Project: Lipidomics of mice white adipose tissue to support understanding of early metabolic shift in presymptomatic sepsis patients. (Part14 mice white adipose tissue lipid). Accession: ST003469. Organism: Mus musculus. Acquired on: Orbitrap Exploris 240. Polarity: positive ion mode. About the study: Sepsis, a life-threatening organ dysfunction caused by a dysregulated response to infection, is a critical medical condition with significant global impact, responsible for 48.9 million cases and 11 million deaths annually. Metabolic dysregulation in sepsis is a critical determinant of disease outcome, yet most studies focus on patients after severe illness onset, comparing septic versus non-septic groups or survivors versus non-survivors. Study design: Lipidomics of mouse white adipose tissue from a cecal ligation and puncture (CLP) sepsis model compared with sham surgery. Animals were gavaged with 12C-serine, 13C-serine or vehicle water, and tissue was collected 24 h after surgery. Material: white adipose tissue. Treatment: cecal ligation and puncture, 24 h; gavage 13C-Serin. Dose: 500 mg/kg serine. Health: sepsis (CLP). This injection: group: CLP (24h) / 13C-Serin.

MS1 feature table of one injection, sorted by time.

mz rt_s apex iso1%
623.507 396 7.5e5 -
365.341 397 6.8e5 30
745.587 398 2.3e6 57
916.592 398 9.1e5 51
615.403 398 7.8e5 38
764.521 398 3.1e6 49
759.592 398 3.1e6 -
570.547 398 2.7e6 34
760.592 398 2.7e6 -
742.569 398 2.3e6 37
622.505 398 2.0e6 -
698.536 398 1.2e6 44
493.461 398 1.0e6 -
738.507 398 9.5e5 45
692.583 399 1.7e6 57
688.491 399 1.6e6 46
425.399 399 1.4e6 23
590.477 399 1.2e6 33
641.474 399 9.9e5 -
659.492 399 8.5e5 68
664.553 399 8.3e5 -
672.520 400 2.8e6 47
700.550 400 1.2e6 38
709.499 400 7.9e5 -
794.569 400 5.2e6 51
882.600 400 2.3e6 53
566.478 400 1.8e6 47
668.462 400 9.5e5 -
1402.025 400 9.5e5 81
757.485 400 9.5e5 -
571.432 400 9.3e5 -
397.754 400 8.4e5 66
419.389 400 6.4e5 -
730.537 401 3.1e6 50
616.493 401 1.7e6 37
692.502 401 1.3e6 50
794.511 401 9.1e5 38
706.538 402 5.7e6 40
700.490 402 2.7e6 44
734.569 402 2.6e6 42
712.525 402 2.2e6 39
812.615 402 1.9e6 48
684.494 402 1.6e6 47
790.535 402 1.3e6 55
552.499 402 1.2e6 30
726.543 402 1.1e6 48
295.227 402 8.0e5 -
728.558 402 7.7e5 44
858.598 402 6.9e5 52
736.585 402 5.4e6 52
670.481 402 1.6e6 56
524.468 402 1.3e6 33
534.488 402 9.5e5 -
761.594 402 8.4e5 -
722.569 403 5.0e6 44
811.606 403 1.4e6 -
702.542 403 8.8e5 -
574.480 403 8.2e5 -
529.423 403 6.7e5 -
804.552 404 3.1e6 51
788.559 404 1.4e6 55
1452.043 404 1.4e6 71
584.465 404 1.3e6 -
1341.972 404 1.1e6 91
202.078 404 5.0e6 -
437.399 404 2.4e6 -
454.425 404 2.1e6 32
678.541 404 1.6e6 38
719.009 404 7.9e5 39
463.415 404 7.2e5 35
1442.001 404 7.0e5 84
507.440 404 6.5e5 -
468.441 405 1.0e6 35
371.264 405 7.0e5 48
660.520 405 6.9e5 -
453.394 405 6.5e5 -
433.404 405 3.0e6 33
584.492 405 2.5e6 35
499.412 405 2.0e6 29
734.445 405 7.8e5 49
750.565 406 5.2e6 46
718.478 406 2.4e6 45
904.591 406 2.3e6 56
239.237 406 2.1e6 22
618.473 406 1.7e6 46
203.086 406 1.2e6 -
1478.057 406 1.2e6 77
524.504 406 8.2e5 36
641.554 406 8.2e5 -
912.196 406 7.9e5 91
769.589 406 7.6e5 -
482.457 406 6.6e5 -
1391.986 407 3.8e6 94
878.576 407 2.7e6 50
1399.064 407 2.4e6 87
836.199 407 7.6e5 -
587.465 407 7.5e5 47
861.549 407 7.2e5 81
369.352 407 2.8e6 33
714.508 407 2.2e6 41
421.404 408 8.9e5 -
930.602 408 7.1e5 -
928.591 409 3.3e6 -
582.509 409 1.7e6 44
742.533 409 7.9e5 -
367.284 409 7.3e5 -
837.200 409 6.8e5 71
911.565 409 6.7e5 -
698.537 409 2.1e6 46
339.289 409 1.1e6 30
439.415 409 1.0e6 33
659.464 409 7.1e5 -
725.557 410 3.7e6 53
616.406 410 8.2e5 -
586.504 410 7.6e5 36
694.598 411 4.2e6 50
622.504 411 3.5e6 34
666.567 411 2.7e6 40
599.429 411 2.6e6 41
676.527 411 2.2e6 45
929.594 411 1.8e6 -
643.491 411 1.5e6 52
632.525 411 1.4e6 44
717.562 411 5.5e6 25
844.526 411 2.6e6 49
740.522 411 2.6e6 69
652.551 411 2.2e6 43
680.583 411 1.3e6 45
736.525 411 9.7e5 45
615.402 412 2.1e6 -
752.560 412 1.8e6 49
890.523 412 6.9e5 41
770.569 413 3.8e6 50
650.536 413 3.3e6 57
792.590 413 3.2e6 51
721.585 413 2.1e6 47
807.474 413 1.1e6 -
684.523 413 1.1e6 41
610.505 413 3.0e6 36
682.525 413 9.3e5 47
493.462 413 6.7e5 -
734.512 415 1.7e6 53
772.528 415 1.2e6 52
678.570 415 1.1e6 -
641.475 416 1.9e6 44
744.493 416 6.9e5 45
692.583 417 3.7e6 40
748.527 417 2.4e6 45
724.624 417 1.8e6 49
454.426 417 1.5e6 39
587.429 417 1.5e6 -
437.399 417 1.4e6 -
728.521 417 1.3e6 -
510.488 417 8.7e5 38
657.449 417 8.5e5 44
729.581 417 7.9e5 53
582.473 417 5.3e6 40
459.420 417 4.8e6 36
664.552 417 1.5e6 47
629.566 417 9.3e5 43
854.568 418 1.8e6 55
499.412 418 1.3e6 35
522.488 419 3.2e6 34
550.519 419 3.1e6 42
536.504 419 1.7e6 38
778.576 419 1.4e6 49
603.402 419 1.1e6 31
624.520 419 1.0e6 -
480.441 419 8.1e5 -
680.482 419 6.7e5 42
777.584 420 8.1e5 -
723.515 421 5.7e6 -
564.463 421 2.9e6 36
563.465 421 2.2e6 -
556.494 421 1.7e6 -
577.423 421 7.8e5 37
313.274 422 3.6e6 20
561.449 422 2.9e6 45
666.567 422 2.2e6 -
584.525 422 1.6e6 43
586.541 422 9.1e5 46
598.541 422 6.6e5 41
694.598 423 3.2e6 48
612.556 423 1.3e6 42
539.467 423 9.5e5 34
659.463 423 9.3e5 45
643.491 423 2.3e6 49
776.581 423 1.6e6 -
667.570 424 9.7e5 -
641.418 425 5.0e6 42
702.542 425 4.5e6 40
592.494 425 4.5e6 39
662.537 425 2.8e6 45
597.449 425 1.6e6 38
421.404 425 1.3e6 31
425.399 425 9.9e5 36
613.423 425 8.6e5 32
239.237 425 8.5e5 21
461.397 425 8.1e5 38
661.522 425 7.3e5 -
